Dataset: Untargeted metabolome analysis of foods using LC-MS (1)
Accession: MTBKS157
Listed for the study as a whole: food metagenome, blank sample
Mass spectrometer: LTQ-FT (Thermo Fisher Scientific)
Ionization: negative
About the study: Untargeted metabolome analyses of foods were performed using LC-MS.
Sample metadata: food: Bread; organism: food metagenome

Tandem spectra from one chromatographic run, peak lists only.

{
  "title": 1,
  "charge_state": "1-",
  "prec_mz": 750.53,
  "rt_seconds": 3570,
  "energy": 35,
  "ions": [[327.28, 2], [690.40, 20], [691.53, 100]]
}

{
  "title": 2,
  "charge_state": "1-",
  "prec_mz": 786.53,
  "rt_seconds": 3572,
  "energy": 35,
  "ions": [[279.25, 2], [281.35, 4], [283.37, 6], [415.16, 4], [417.29, 7], [419.30, 12], [437.41, 3], [699.50, 100]]
}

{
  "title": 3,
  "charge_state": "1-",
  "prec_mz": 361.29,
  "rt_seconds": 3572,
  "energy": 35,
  "ions": [[209.12, 7], [219.24, 6], [221.13, 70], [229.18, 7], [245.24, 32], [247.25, 100], [289.20, 2], [333.27, 18], [343.29, 14]]
}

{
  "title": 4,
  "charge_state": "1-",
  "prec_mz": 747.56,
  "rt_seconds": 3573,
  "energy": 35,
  "ions": [[687.66, 20], [688.68, 100]]
}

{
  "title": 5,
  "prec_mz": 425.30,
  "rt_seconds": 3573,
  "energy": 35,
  "ions": [[309.07, 3], [327.29, 4], [361.33, 100], [379.09, 85], [389.05, 5], [390.19, 7], [407.24, 2]]
}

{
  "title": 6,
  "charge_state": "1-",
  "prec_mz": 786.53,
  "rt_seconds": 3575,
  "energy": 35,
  "ions": [[279.25, 3], [281.30, 2], [283.42, 6], [415.26, 3], [417.31, 7], [419.27, 11], [437.37, 3], [699.47, 100]]
}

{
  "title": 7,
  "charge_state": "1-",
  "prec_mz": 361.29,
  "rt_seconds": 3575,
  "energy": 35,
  "ions": [[209.16, 7], [211.10, 3], [219.23, 5], [221.09, 64], [229.17, 6], [245.27, 28], [247.21, 100], [333.30, 16], [343.24, 12]]
}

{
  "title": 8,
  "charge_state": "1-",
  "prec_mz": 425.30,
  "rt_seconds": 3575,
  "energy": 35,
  "ions": [[361.42, 100], [378.51, 14], [379.17, 71], [407.25, 2]]
}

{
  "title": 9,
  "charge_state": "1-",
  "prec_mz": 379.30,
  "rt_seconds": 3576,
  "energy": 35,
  "ions": [[161.24, 4], [264.21, 3], [291.66, 4], [293.12, 2], [321.13, 5], [325.13, 3], [333.02, 3], [335.25, 7], [342.11, 4], [343.27, 10], [344.13, 15], [361.40, 100]]
}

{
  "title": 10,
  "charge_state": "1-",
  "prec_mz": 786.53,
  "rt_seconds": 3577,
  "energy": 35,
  "ions": [[279.17, 3], [281.26, 4], [283.36, 5], [415.34, 3], [417.26, 8], [419.33, 11], [437.39, 3], [699.42, 100]]
}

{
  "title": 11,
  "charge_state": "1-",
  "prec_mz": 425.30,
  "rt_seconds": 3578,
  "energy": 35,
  "ions": [[361.34, 100], [378.59, 17], [379.21, 74], [389.10, 3], [390.05, 3]]
}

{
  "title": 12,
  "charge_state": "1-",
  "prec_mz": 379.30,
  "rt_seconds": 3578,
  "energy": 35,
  "ions": [[285.16, 3], [291.22, 2], [317.20, 5], [333.46, 3], [335.42, 6], [337.06, 3], [343.02, 4], [344.10, 9], [350.11, 3], [359.22, 4], [361.32, 100]]
}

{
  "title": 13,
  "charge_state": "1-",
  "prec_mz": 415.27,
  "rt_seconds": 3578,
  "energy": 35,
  "ions": [[153.07, 10], [279.32, 100], [361.38, 3], [369.26, 3], [371.25, 3], [377.08, 3], [378.30, 4], [379.22, 11], [380.06, 3], [397.15, 4], [400.29, 3]]
}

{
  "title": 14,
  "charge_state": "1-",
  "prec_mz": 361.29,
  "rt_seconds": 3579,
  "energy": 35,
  "ions": [[209.13, 13], [219.13, 6], [221.09, 85], [222.19, 24], [229.22, 8], [234.14, 3], [245.28, 25], [246.40, 19], [247.22, 100], [248.20, 41], [333.30, 11], [334.36, 7], [343.29, 7], [344.38, 11]]
}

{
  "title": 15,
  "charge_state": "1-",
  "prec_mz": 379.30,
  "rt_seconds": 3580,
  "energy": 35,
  "ions": [[160.99, 7], [212.93, 2], [257.33, 3], [283.14, 3], [307.49, 3], [310.84, 4], [332.97, 14], [335.02, 7], [341.26, 6], [342.32, 3], [343.20, 14], [344.16, 4], [359.25, 4], [361.37, 100]]
}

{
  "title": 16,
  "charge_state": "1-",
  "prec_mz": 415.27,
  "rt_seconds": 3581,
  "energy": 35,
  "ions": [[153.00, 11], [160.83, 3], [279.33, 100], [302.44, 2], [343.78, 3], [361.38, 7], [368.91, 3], [378.04, 6], [379.21, 6], [380.32, 6], [397.29, 5]]
}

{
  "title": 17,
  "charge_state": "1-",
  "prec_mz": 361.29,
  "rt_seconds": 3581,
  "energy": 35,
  "ions": [[209.12, 9], [219.24, 7], [221.07, 81], [222.14, 26], [229.25, 8], [230.20, 6], [245.19, 35], [246.36, 18], [247.19, 100], [248.24, 42], [333.27, 14], [334.37, 9], [343.32, 9], [344.33, 13]]
}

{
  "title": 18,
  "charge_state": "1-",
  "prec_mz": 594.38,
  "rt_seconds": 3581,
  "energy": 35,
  "ions": [[498.44, 2], [534.38, 100]]
}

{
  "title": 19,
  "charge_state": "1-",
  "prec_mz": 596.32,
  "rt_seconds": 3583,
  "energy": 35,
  "ions": [[534.75, 2], [535.56, 18], [536.38, 100], [549.68, 3], [560.04, 4]]
}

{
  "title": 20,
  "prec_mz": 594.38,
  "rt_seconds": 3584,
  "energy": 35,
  "ions": [[534.41, 100], [558.08, 3]]
}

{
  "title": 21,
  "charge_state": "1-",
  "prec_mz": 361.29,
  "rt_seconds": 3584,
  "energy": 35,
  "ions": [[209.11, 11], [219.18, 4], [221.06, 89], [222.15, 20], [229.21, 12], [230.20, 6], [245.27, 29], [246.36, 14], [247.23, 100], [248.22, 48], [333.33, 17], [334.35, 7], [343.47, 11], [344.33, 9]]
}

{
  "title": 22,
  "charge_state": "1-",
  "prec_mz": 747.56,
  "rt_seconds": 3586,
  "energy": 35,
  "ions": [[687.58, 100]]
}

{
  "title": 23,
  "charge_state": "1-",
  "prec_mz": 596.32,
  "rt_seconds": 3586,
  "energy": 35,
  "ions": [[535.56, 25], [536.37, 100], [550.11, 2]]
}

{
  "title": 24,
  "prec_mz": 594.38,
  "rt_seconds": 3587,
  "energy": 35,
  "ions": [[534.36, 100]]
}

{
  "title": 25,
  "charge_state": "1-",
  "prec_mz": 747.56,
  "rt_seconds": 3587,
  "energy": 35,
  "ions": [[501.37, 2], [687.55, 6], [688.44, 9], [689.68, 100], [731.38, 2]]
}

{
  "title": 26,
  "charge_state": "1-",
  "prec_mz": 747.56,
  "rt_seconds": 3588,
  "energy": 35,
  "ions": [[687.58, 100]]
}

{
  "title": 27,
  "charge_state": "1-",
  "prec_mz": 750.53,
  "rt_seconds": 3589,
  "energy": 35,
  "ions": [[689.70, 22], [690.50, 100]]
}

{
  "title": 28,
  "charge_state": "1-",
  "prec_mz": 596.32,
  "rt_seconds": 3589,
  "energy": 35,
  "ions": [[535.57, 20], [536.35, 100]]
}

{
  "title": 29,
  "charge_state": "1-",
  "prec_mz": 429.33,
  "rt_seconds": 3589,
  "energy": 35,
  "ions": [[351.50, 4], [382.85, 4], [383.49, 100], [384.48, 2], [392.20, 4], [393.37, 8], [394.13, 7], [411.47, 5]]
}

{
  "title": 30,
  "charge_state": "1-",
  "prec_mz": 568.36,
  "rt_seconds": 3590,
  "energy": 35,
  "ions": [[508.36, 100], [521.75, 2], [523.14, 2], [529.96, 3], [532.05, 9]]
}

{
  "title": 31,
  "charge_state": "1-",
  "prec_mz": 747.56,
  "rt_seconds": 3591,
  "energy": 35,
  "ions": [[687.58, 100]]
}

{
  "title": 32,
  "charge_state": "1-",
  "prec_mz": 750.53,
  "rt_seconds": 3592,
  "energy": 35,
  "ions": [[689.78, 26], [690.49, 100]]
}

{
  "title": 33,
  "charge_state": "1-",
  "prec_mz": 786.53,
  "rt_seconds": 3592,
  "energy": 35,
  "ions": [[279.24, 3], [283.41, 5], [284.36, 2], [415.24, 7], [416.36, 2], [417.34, 8], [418.44, 3], [419.36, 14], [420.33, 5], [435.33, 3], [437.24, 4], [699.42, 100], [700.48, 80], [750.98, 3]]
}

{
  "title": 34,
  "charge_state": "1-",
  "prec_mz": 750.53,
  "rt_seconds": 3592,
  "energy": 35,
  "ions": [[662.93, 2], [689.82, 5], [690.80, 39], [691.55, 100], [733.78, 3]]
}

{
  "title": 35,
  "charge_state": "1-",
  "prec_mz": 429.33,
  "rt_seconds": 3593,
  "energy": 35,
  "ions": [[351.42, 4], [371.48, 5], [383.32, 100], [383.95, 3], [385.55, 4], [392.36, 7], [393.13, 9], [394.19, 8], [411.09, 3], [413.23, 3]]
}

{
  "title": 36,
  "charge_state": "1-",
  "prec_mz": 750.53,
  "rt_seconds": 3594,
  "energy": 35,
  "ions": [[689.78, 26], [690.49, 100]]
}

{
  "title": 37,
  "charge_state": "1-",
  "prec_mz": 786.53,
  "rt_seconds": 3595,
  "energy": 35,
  "ions": [[279.25, 3], [281.11, 4], [283.47, 5], [284.52, 2], [415.36, 3], [416.42, 3], [417.33, 8], [418.34, 2], [419.31, 20], [420.30, 3], [437.40, 5], [438.42, 2], [699.44, 100], [700.49, 90]]
}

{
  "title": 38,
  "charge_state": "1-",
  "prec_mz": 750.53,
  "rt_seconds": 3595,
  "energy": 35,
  "ions": [[323.06, 2], [690.86, 45], [691.56, 100], [733.36, 2]]
}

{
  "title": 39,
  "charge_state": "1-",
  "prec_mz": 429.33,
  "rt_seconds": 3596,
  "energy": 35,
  "ions": [[313.24, 4], [356.07, 2], [383.40, 100], [392.43, 5], [393.40, 12], [394.32, 4], [410.93, 5], [412.40, 2]]
}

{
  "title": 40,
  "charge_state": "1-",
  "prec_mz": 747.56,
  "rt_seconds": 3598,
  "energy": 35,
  "ions": [[661.20, 2], [687.65, 12], [688.58, 100]]
}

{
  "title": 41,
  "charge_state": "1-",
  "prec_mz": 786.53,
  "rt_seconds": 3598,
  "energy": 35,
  "ions": [[281.41, 4], [283.30, 5], [415.27, 4], [417.39, 8], [418.26, 2], [419.39, 13], [420.36, 6], [435.42, 3], [437.34, 4], [699.44, 100], [700.45, 52]]
}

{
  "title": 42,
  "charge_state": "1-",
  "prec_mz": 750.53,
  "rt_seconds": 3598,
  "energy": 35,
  "ions": [[255.48, 2], [690.64, 24], [691.50, 100], [705.31, 4]]
}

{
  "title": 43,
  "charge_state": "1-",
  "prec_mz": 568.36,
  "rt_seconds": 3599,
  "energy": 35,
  "ions": [[451.90, 2], [508.37, 100], [522.05, 2], [530.06, 3], [531.97, 8], [532.83, 3], [534.22, 3], [550.23, 4]]
}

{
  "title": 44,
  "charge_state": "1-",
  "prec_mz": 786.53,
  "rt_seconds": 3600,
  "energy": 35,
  "ions": [[279.31, 2], [281.33, 5], [283.41, 7], [415.28, 5], [417.32, 7], [419.35, 11], [437.32, 3], [699.53, 100]]
}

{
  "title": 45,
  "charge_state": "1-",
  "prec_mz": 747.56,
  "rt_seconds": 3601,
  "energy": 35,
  "ions": [[611.39, 2], [687.56, 4], [688.74, 23], [689.69, 100], [731.68, 4]]
}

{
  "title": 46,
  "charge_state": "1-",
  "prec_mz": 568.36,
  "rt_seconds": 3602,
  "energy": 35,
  "ions": [[508.37, 100], [529.99, 2], [532.05, 11], [534.31, 3], [550.19, 4]]
}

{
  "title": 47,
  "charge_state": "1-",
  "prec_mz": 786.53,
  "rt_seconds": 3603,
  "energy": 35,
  "ions": [[281.31, 3], [283.31, 4], [415.18, 4], [417.33, 9], [419.34, 12], [437.40, 5], [699.42, 100]]
}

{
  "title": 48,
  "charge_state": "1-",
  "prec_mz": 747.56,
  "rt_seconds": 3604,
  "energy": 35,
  "ions": [[688.44, 14], [689.66, 100]]
}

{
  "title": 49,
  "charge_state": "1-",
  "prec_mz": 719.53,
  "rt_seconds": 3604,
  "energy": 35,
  "ions": [[430.97, 2], [632.13, 2], [659.67, 100], [673.08, 3], [710.68, 3]]
}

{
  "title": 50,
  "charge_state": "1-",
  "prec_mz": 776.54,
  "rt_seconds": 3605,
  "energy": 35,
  "ions": [[323.03, 2], [668.29, 2], [688.43, 6], [689.37, 3], [702.44, 2], [716.43, 100], [739.82, 2], [758.44, 4]]
}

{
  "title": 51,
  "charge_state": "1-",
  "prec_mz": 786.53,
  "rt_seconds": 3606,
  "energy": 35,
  "ions": [[279.28, 2], [281.28, 5], [283.37, 6], [415.33, 4], [417.32, 6], [419.32, 13], [437.35, 5], [699.49, 100]]
}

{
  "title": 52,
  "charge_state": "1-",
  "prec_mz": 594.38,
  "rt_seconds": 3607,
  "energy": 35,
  "ions": [[534.39, 100]]
}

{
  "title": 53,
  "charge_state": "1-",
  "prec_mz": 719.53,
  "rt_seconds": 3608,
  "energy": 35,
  "ions": [[659.66, 100]]
}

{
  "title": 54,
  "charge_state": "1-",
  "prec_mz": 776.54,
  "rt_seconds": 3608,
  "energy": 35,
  "ions": [[675.58, 3], [688.21, 6], [689.63, 8], [702.26, 2], [716.54, 100], [718.61, 4], [731.95, 4], [746.39, 3], [758.55, 4]]
}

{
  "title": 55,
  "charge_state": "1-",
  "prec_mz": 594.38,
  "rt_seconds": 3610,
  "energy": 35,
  "ions": [[534.38, 100]]
}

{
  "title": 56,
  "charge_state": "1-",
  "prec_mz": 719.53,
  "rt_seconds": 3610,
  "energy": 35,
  "ions": [[659.63, 100], [697.22, 3]]
}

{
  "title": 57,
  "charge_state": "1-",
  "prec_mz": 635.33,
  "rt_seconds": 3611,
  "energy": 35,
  "ions": [[295.42, 5], [303.61, 5], [311.34, 100], [317.29, 6], [335.30, 9], [347.23, 9], [365.34, 11], [383.18, 13], [401.29, 6], [413.28, 15], [437.08, 6], [455.23, 12], [473.24, 19], [600.29, 4]]
}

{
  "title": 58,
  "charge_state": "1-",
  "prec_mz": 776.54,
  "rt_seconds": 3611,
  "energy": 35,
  "ions": [[290.08, 2], [421.42, 2], [716.37, 100], [717.28, 6], [730.53, 2], [758.60, 4]]
}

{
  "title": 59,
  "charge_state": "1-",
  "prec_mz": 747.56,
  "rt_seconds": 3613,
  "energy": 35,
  "ions": [[687.59, 100]]
}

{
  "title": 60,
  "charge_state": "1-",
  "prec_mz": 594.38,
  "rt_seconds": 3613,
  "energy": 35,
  "ions": [[534.40, 100], [548.03, 2], [576.29, 3]]
}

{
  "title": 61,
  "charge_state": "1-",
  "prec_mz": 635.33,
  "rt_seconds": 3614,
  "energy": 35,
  "ions": [[293.33, 8], [311.33, 100], [317.34, 8], [335.30, 21], [347.27, 9], [365.53, 8], [383.15, 5], [401.14, 10], [413.23, 10], [419.30, 7], [455.39, 21], [473.22, 37], [588.81, 6], [617.07, 13]]
}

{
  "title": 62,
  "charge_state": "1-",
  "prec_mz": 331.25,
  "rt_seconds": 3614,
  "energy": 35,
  "ions": [[157.20, 2], [171.14, 8], [201.15, 3], [235.02, 4], [293.28, 3], [295.30, 10], [309.32, 2], [311.35, 20], [313.35, 100], [314.43, 5]]
}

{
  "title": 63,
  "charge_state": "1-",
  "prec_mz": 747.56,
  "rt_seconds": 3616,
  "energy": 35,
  "ions": [[687.60, 100]]
}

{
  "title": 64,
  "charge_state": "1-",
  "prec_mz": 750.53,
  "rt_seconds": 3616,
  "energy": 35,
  "ions": [[690.40, 100]]
}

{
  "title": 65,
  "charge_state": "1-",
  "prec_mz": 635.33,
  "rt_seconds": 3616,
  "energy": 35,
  "ions": [[311.36, 100], [335.19, 18], [347.26, 20], [365.40, 11], [373.33, 14], [377.52, 13], [383.21, 8], [407.22, 10], [413.37, 31], [419.39, 14], [455.29, 14], [473.31, 49], [589.26, 11], [617.38, 14]]
}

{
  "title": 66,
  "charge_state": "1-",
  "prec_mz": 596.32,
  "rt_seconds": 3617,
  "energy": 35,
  "ions": [[535.47, 43], [536.37, 100], [560.12, 3]]
}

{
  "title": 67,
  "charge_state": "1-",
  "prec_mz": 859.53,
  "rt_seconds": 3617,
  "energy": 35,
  "ions": [[279.32, 34], [281.33, 52], [297.12, 25], [417.27, 31], [553.30, 41], [579.29, 69], [755.43, 31], [773.20, 28], [801.35, 26], [815.33, 36], [817.19, 77], [837.58, 23], [844.52, 100], [845.16, 23]]
}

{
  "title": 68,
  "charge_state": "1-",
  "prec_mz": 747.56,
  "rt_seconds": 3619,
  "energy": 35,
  "ions": [[687.57, 100]]
}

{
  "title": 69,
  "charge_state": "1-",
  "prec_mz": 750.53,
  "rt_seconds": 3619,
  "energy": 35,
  "ions": [[690.41, 100]]
}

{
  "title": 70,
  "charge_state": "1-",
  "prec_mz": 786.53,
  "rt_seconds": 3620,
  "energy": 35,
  "ions": [[281.27, 8], [282.50, 3], [283.38, 6], [415.17, 4], [416.71, 3], [417.39, 7], [418.23, 5], [419.36, 14], [420.34, 4], [435.13, 3], [437.31, 4], [699.43, 100], [700.44, 85], [743.33, 3]]
}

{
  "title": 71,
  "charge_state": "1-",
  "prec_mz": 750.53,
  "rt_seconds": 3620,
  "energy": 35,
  "ions": [[690.46, 22], [691.55, 100], [728.19, 2]]
}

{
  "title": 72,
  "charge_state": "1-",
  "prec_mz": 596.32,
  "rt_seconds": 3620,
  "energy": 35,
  "ions": [[465.20, 2], [535.42, 46], [536.32, 100], [537.12, 3], [560.19, 2]]
}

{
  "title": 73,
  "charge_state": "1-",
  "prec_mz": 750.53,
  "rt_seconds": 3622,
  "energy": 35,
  "ions": [[690.41, 100]]
}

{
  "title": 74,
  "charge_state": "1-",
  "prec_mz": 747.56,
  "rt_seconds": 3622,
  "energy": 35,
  "ions": [[687.83, 17], [688.63, 100]]
}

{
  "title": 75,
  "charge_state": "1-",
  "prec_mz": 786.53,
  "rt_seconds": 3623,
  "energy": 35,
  "ions": [[283.38, 2], [284.26, 2], [415.20, 3], [417.38, 11], [418.64, 4], [419.34, 15], [420.32, 4], [435.45, 2], [437.33, 5], [699.45, 100], [700.51, 87]]
}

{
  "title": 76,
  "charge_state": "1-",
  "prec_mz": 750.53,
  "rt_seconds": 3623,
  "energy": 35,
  "ions": [[690.51, 14], [691.59, 100], [715.18, 3]]
}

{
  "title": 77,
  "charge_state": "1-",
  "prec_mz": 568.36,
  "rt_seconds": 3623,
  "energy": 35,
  "ions": [[508.34, 100], [531.97, 7]]
}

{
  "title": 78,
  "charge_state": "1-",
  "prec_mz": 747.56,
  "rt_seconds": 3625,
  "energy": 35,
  "ions": [[687.93, 24], [688.70, 100]]
}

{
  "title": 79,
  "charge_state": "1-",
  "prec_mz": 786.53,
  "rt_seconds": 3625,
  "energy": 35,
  "ions": [[279.33, 2], [281.30, 3], [283.40, 5], [415.30, 3], [417.24, 9], [418.33, 3], [419.32, 17], [420.37, 7], [435.25, 2], [437.31, 4], [438.28, 2], [699.48, 100], [700.50, 75]]
}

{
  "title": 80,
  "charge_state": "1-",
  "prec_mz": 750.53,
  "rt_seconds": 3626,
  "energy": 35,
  "ions": [[651.29, 2], [690.44, 29], [691.44, 100]]
}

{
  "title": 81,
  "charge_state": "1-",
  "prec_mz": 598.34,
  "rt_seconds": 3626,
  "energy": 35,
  "ions": [[467.34, 3], [538.30, 100], [552.37, 3]]
}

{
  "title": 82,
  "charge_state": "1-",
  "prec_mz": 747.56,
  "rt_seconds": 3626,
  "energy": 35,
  "ions": [[649.72, 2], [687.83, 5], [688.65, 19], [689.65, 100], [732.15, 2]]
}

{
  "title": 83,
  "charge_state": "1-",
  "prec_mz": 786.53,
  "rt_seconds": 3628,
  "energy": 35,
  "ions": [[281.33, 5], [283.29, 5], [415.34, 5], [417.33, 8], [419.36, 14], [437.38, 5], [699.41, 100]]
}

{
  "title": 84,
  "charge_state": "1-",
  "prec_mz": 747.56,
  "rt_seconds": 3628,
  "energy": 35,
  "ions": [[688.52, 100]]
}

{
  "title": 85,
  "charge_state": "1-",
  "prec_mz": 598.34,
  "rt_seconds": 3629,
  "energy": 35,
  "ions": [[467.46, 3], [537.62, 12], [538.38, 100], [552.30, 4]]
}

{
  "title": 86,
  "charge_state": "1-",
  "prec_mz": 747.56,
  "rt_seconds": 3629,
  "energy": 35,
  "ions": [[687.65, 4], [689.65, 100]]
}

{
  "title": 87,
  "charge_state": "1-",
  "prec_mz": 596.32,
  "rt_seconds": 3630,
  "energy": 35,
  "ions": [[535.39, 24], [536.36, 100], [586.97, 3]]
}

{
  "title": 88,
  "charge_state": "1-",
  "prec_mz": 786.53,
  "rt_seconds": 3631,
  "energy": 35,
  "ions": [[281.24, 4], [283.36, 5], [415.32, 3], [417.34, 8], [419.36, 11], [437.37, 4], [699.37, 100]]
}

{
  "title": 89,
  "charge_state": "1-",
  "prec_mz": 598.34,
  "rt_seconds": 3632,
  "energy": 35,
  "ions": [[538.41, 100], [552.48, 4]]
}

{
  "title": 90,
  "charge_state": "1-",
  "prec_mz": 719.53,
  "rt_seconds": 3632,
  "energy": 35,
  "ions": [[659.55, 100]]
}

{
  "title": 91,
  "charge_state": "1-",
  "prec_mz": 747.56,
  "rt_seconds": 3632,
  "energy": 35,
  "ions": [[688.49, 14], [689.58, 100], [712.94, 2]]
}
